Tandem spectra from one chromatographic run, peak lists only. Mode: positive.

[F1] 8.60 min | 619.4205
strong (>30%): 99.0872 117.0973 133.0918 157.1269 175.1380 177.1173 313.2048 389.2535 447.2913 455.2758 481.2643 505.3386 539.3046 563.3770 571.3538 597.3451 600.3782
medium (5-30%): 513.3165

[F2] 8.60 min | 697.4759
strong (>30%): 87.0498 115.0815 117.0587 117.0968 133.0924 175.1388 389.2503 447.2601 447.2971 505.3061 505.3252 563.3421 563.3751 679.4305
medium (5-30%): 291.2206 639.4339 670.4559 670.9544

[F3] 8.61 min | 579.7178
strong (>30%): 117.0967 389.2527 447.2913 576.7061 577.0461 577.3817 577.7143
medium (5-30%): 99.0871 133.0905 175.1384 313.1991 331.2120 363.1617 371.2433 505.3368 541.3251 563.3762 570.3485

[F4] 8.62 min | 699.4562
strong (>30%): 699.4583
weak (<5%): 99.0864 115.0809 117.0610 117.0969 157.1282 175.1384 186.1288 389.2185 389.2499 447.2898 505.3029 621.3840 639.7616 670.4529 670.9587 679.4211 697.4172

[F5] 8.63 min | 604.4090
strong (>30%): 117.0963 175.1371 313.2056 331.2145 369.3560 385.3487 389.2503 437.2330 447.2946 491.3098 495.2812 505.3342 601.3837
medium (5-30%): 133.0915 371.2414 404.2401 553.3217 563.3807

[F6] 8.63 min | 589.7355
strong (>30%): 117.0975 133.0908 157.1266 175.1379 313.2021 331.2088 382.2325 389.2524 393.2110 447.2918 451.2506 505.3367 563.3820 567.3373 586.7074 587.0423 587.3710 587.5482

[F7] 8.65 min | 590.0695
strong (>30%): 117.0958 133.0914 157.1102 175.1395 313.2022 331.2100 389.2534 393.2115 447.2910 451.2525 469.2926 505.3325 556.3515 563.3809 567.3320 586.7160 587.0439 587.5551

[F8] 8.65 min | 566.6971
strong (>30%): 566.6956
medium (5-30%): 117.0975 175.1384 233.1812 313.2082 331.2093 377.1821 389.2493 447.2944 493.2664 503.3210 505.3425 551.3035 563.3754
weak (<5%): 103.0445 371.2486 487.3267 519.8103

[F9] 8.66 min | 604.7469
strong (>30%): 115.0813 117.0969 175.1418 233.1803 371.2431 389.2564 437.2323 447.2945 505.3376 553.3162 601.0524 601.3834 601.7177 602.0501
medium (5-30%): 255.1577 313.1981 331.2131 390.2616

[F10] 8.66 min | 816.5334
strong (>30%): 816.5326
medium (5-30%): 117.0969 175.1383
weak (<5%): 115.0814 157.1100 157.1278 186.1295 215.1493 233.1781 389.2522 447.2954 505.3327 507.2809 563.3803 565.3162 681.4006 739.4457 797.4800

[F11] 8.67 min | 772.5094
strong (>30%): 772.5082
medium (5-30%): 117.0976 175.1389
weak (<5%): 99.0872 103.0458 157.1088 157.1269 186.1302 233.1784 313.2026 331.2136 389.2534 447.2944 505.3367 535.3073 651.3999 709.4343 767.4730

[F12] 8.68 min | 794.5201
strong (>30%): 794.5214
medium (5-30%): 117.0968 175.1379
weak (<5%): 157.1103 157.1264 186.1299 215.1514 233.1784 347.1692 389.2565 447.2941 463.2519 505.3372 521.2933 579.3336 637.3796 695.4198 753.4555

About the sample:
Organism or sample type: Mus musculus
MS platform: impact
Preparation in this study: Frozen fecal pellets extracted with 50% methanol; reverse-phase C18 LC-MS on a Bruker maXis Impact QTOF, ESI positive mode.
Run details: extract: 50% methanol; latitude and longitude as deposited: 32.84 N, 117.26 W; method: LC-MS C18 positive ESI, maXis Impact; material: feces; treatment: Trypanosoma cruzi infection (CL+Luc); time: day 90 post-infection; infection phase: post; health: Chagas disease (infected)
Tags: Chagas, fecal, Trypanosoma cruzi
Repository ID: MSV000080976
